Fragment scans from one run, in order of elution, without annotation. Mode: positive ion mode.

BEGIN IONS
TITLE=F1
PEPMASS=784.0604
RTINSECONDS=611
184.0724 100
185.0742 3
187.0379 2
195.0034 11
575.4930 3
576.5116 4
591.5386 3
599.5063 3
601.5160 3
603.5342 3
657.5833 6
658.5734 3
780.5519 2
END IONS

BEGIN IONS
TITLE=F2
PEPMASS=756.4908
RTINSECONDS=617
81.0689 2
148.9963 2
183.0420 3
184.0737 56
185.0767 3
239.0604 2
263.2328 2
337.1096 2
337.1650 9
338.1666 2
339.1649 5
533.3286 2
573.4937 3
575.5056 24
576.5095 5
627.5355 4
628.5388 3
629.5471 7
630.5476 3
631.5728 5
632.5713 3
733.4885 5
733.9970 3
756.4915 100
END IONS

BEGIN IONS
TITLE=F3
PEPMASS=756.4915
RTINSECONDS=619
87.0456 2
184.0733 31
335.1511 2
337.1660 6
338.1578 2
339.1609 3
533.3314 2
573.4997 2
575.5062 14
576.5072 2
591.3725 2
627.5414 3
628.5608 2
629.5419 4
630.5505 2
631.5620 7
632.5717 1
733.4853 4
733.9896 3
734.4966 2
753.5429 2
756.4904 100
END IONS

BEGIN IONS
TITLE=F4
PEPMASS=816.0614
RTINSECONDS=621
184.0727 4
233.1729 1
337.1064 3
447.3000 3
563.3734 2
575.5043 3
629.5412 2
679.4559 1
813.6002 1
814.5501 9
816.0616 100
END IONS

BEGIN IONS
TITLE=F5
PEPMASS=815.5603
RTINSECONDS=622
157.1041 2
184.0737 8
186.1217 1
215.1419 2
389.2419 2
447.2935 1
467.2560 3
505.3304 1
563.3760 1
564.3844 1
575.5001 3
576.5144 1
622.4275 1
631.5583 2
673.6045 1
687.6123 1
691.5172 1
745.4722 1
795.5490 1
812.6146 2
813.5036 1
813.6224 1
815.5591 100
END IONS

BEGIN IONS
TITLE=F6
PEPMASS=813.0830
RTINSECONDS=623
107.0832 24
175.1293 28
184.0731 100
194.9963 26
389.2554 27
447.3011 33
467.2583 26
505.3414 33
683.5957 28
684.5990 26
END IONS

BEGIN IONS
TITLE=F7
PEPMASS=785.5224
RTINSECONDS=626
125.0001 3
184.0329 5
184.0727 74
185.0749 5
187.0364 6
195.0012 8
200.1228 4
475.2827 5
575.5065 8
599.5063 13
601.5277 5
603.5408 5
657.5583 4
658.6019 3
662.6087 3
762.5163 5
785.5146 100
END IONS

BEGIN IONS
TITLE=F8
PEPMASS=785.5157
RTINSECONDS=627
87.0445 3
183.0403 2
184.0735 42
185.0779 2
187.0360 5
195.0017 6
263.2366 2
417.2480 2
475.2949 2
533.3320 3
575.5004 4
599.5034 8
600.5031 2
601.5105 3
603.5331 2
657.5621 2
658.5827 2
662.6058 2
664.6211 2
707.4559 2
762.5118 5
763.0046 2
763.4996 2
785.5133 100
END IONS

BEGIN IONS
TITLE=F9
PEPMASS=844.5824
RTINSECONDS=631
175.1332 4
524.2160 3
575.5001 6
576.4979 3
599.5074 4
679.4686 3
743.4622 4
844.5767 100
END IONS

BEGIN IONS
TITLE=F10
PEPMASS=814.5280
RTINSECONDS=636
87.0448 3
148.9960 3
184.0722 11
475.2871 4
575.5067 7
629.5547 4
812.6130 5
814.5356 100
END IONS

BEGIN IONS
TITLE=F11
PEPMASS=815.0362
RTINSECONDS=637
184.0710 3
417.2441 4
467.2509 3
533.3294 3
575.5024 2
576.5090 2
591.3707 3
649.4096 5
745.4783 2
791.5397 3
792.5245 2
812.5639 2
815.0373 100
END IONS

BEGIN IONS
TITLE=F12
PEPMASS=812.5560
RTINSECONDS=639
111.0542 57
117.0920 54
121.1007 46
184.0708 52
195.0047 46
200.1202 49
337.1661 45
475.2829 57
533.3320 89
575.5054 95
591.3687 50
629.5474 78
649.4106 59
683.5953 71
791.5336 100
792.0408 71
792.5441 47
END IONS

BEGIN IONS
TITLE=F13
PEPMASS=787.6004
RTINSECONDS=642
184.0730 68
187.0358 100
188.0411 5
195.0031 16
205.0448 12
575.5018 17
576.4980 11
599.5057 25
600.5070 19
601.5178 21
602.4895 5
602.5182 7
603.5273 6
617.5550 6
623.5526 8
664.6213 7
785.5133 40
786.0145 23
787.5989 52
END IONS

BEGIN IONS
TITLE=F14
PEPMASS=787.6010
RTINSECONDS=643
123.1150 5
125.0013 5
184.0737 44
187.0367 100
188.0396 14
195.0010 13
205.0436 8
575.5063 19
576.5125 9
591.5429 6
599.4986 23
600.5029 13
601.5158 17
623.5508 14
624.5551 10
664.6254 6
785.5088 18
786.0122 26
787.6016 78
END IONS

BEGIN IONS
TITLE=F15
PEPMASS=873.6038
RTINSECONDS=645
117.0896 2
157.0990 2
447.2963 2
505.3356 2
563.3895 2
593.2800 2
679.4532 2
737.5019 2
795.5456 2
843.5486 2
871.5691 4
873.6034 100
END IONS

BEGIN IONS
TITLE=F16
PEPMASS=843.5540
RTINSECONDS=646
81.0298 2
200.1190 4
270.9033 2
287.1825 2
575.5110 2
576.5104 3
591.3580 2
649.4105 3
743.4624 2
821.0589 2
843.5565 100
END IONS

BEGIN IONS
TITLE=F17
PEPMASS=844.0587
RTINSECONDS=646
87.0451 2
124.0876 2
145.0818 2
270.9056 4
417.2445 2
475.2843 2
512.2004 2
533.3320 2
575.5022 3
576.5070 2
591.3646 1
649.4081 2
707.4668 2
821.0432 2
841.0774 2
844.0562 100
END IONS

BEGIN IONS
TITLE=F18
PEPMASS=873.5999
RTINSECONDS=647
184.0705 2
447.2909 1
563.3843 2
564.3818 2
593.2838 2
621.4112 2
622.4378 2
679.4468 2
737.4991 1
871.5945 3
873.6022 100
END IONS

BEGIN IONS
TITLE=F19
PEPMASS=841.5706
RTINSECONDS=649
87.0464 50
157.1243 40
200.1186 70
203.1255 40
417.2461 100
533.3168 48
591.3712 59
707.4552 48
820.5543 69
821.0395 51
821.5479 55
END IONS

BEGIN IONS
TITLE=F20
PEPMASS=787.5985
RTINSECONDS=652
184.0731 11
187.0010 2
187.0363 100
188.0396 10
195.0088 3
205.0470 7
575.5016 4
576.5020 4
599.5102 11
600.5141 5
601.5220 7
602.5187 2
623.5533 10
624.5576 5
625.5660 2
785.5178 10
786.0239 7
787.6002 68
END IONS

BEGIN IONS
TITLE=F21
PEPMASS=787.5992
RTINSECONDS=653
95.0868 2
184.0730 9
187.0365 100
188.0388 8
189.0410 3
205.0461 9
575.5078 6
576.5060 2
599.5054 7
600.5088 4
601.5120 4
602.5194 2
603.5352 2
623.5524 12
624.5663 6
785.5069 7
786.0060 5
787.6023 74
END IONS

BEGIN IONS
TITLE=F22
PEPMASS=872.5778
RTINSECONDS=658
87.0451 2
417.2471 3
475.2923 3
533.3328 2
534.3271 1
575.5074 1
591.3748 3
649.4131 2
707.4551 1
708.4639 1
765.5112 2
766.4866 1
823.5423 1
849.5893 2
850.0622 1
850.5713 1
870.1093 1
870.5994 2
872.5771 100
END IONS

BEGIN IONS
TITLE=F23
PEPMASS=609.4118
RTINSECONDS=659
308.2938 6
609.4121 100
END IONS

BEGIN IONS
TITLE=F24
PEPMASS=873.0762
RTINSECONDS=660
117.0914 2
200.1228 2
359.2114 2
417.2333 2
475.2870 5
533.3271 2
649.4193 2
707.4623 4
765.5011 2
766.5024 2
823.5406 2
873.0784 100
END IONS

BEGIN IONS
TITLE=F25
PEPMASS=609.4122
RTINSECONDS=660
609.0644 4
609.4124 100
609.7460 73
END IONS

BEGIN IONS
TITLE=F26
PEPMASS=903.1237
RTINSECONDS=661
505.3342 2
555.9438 2
563.3747 2
575.5067 2
737.5119 3
901.5428 3
901.5928 5
903.1284 100
END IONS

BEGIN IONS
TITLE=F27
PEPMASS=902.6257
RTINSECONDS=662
157.1058 2
157.1221 3
175.1336 2
447.2914 3
505.3374 2
563.3699 2
679.4603 2
795.5565 2
902.6229 100
END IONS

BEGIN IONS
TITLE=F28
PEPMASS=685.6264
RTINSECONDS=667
105.0711 11
131.0843 4
355.3001 8
356.3029 5
384.3275 64
385.3319 18
386.3420 100
387.3477 30
401.3493 17
402.3547 7
403.3668 18
404.3649 5
457.1888 6
513.2558 22
514.2570 6
569.3185 21
625.3772 10
626.3812 5
647.3563 11
667.6137 23
668.6240 10
669.6158 6
END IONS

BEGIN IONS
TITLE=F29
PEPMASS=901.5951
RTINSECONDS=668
157.1227 1
399.2384 1
417.2510 2
475.2844 4
533.3302 5
534.3350 1
591.3723 4
649.4180 3
707.4558 3
708.4576 2
765.4897 1
766.5064 1
878.6069 2
899.1221 2
899.6125 2
901.5964 100
END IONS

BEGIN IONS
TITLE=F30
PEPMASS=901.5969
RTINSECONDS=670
87.0465 2
99.0811 3
200.1192 1
203.1306 2
359.2029 1
417.2498 2
475.2794 3
533.3323 2
534.3330 1
591.3737 3
649.4124 4
707.4556 3
765.4997 3
766.4835 2
823.5367 2
899.1299 2
899.6203 2
901.5974 100
END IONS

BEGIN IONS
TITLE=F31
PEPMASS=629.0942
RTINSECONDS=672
389.2532 3
438.2979 4
447.2892 4
621.4258 5
629.0927 100
END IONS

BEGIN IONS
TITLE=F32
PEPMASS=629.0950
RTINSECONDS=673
313.1983 3
438.2901 3
629.0945 100
END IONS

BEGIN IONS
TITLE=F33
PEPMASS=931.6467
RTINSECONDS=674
447.2972 3
621.4161 2
931.6418 100
END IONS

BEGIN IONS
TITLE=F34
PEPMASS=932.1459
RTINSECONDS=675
117.0925 2
505.3317 2
737.4913 2
795.5459 2
929.6577 2
930.6179 23
932.1436 100
END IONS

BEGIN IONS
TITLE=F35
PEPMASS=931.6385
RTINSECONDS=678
117.0891 2
417.2467 3
475.2899 2
533.3359 2
591.3719 3
649.4094 3
707.4627 2
765.4988 3
823.5449 3
824.5258 2
928.1355 3
928.6362 2
929.1462 3
929.6536 2
931.6302 100
END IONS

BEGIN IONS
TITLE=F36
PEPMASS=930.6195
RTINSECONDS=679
117.0901 2
157.1187 1
186.1226 1
200.1218 2
258.1640 2
417.2537 2
475.2911 3
533.3208 3
534.3370 1
591.3709 2
649.4139 3
650.4185 2
707.4542 4
765.4990 3
881.5841 2
928.1435 2
928.6274 2
930.6171 100
END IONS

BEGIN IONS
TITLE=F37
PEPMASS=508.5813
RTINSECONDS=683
254.2510 4
282.2772 3
506.5586 3
508.5830 100
END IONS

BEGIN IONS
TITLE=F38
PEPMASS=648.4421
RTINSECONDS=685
337.1073 4
648.4420 100
END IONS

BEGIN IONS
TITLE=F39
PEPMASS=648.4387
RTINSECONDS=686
337.1131 3
389.2558 2
409.2661 2
447.2940 3
648.4387 100
END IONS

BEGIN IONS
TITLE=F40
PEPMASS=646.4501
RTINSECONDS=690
438.2886 73
447.2880 100
505.3342 73
564.3750 68
621.4211 85
632.4257 70
632.7648 90
END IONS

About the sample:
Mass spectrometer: maXis
Preparation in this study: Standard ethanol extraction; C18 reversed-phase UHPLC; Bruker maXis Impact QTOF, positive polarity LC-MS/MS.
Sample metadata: run type: standard; material: standard mix; method: C18 RP-UHPLC, positive mode, maXis Impact
Title: GFOP - Food - Plate11 grain nut
Keywords: Global FoodOmics, GFOP, food, grain, nut, metabolome
MassIVE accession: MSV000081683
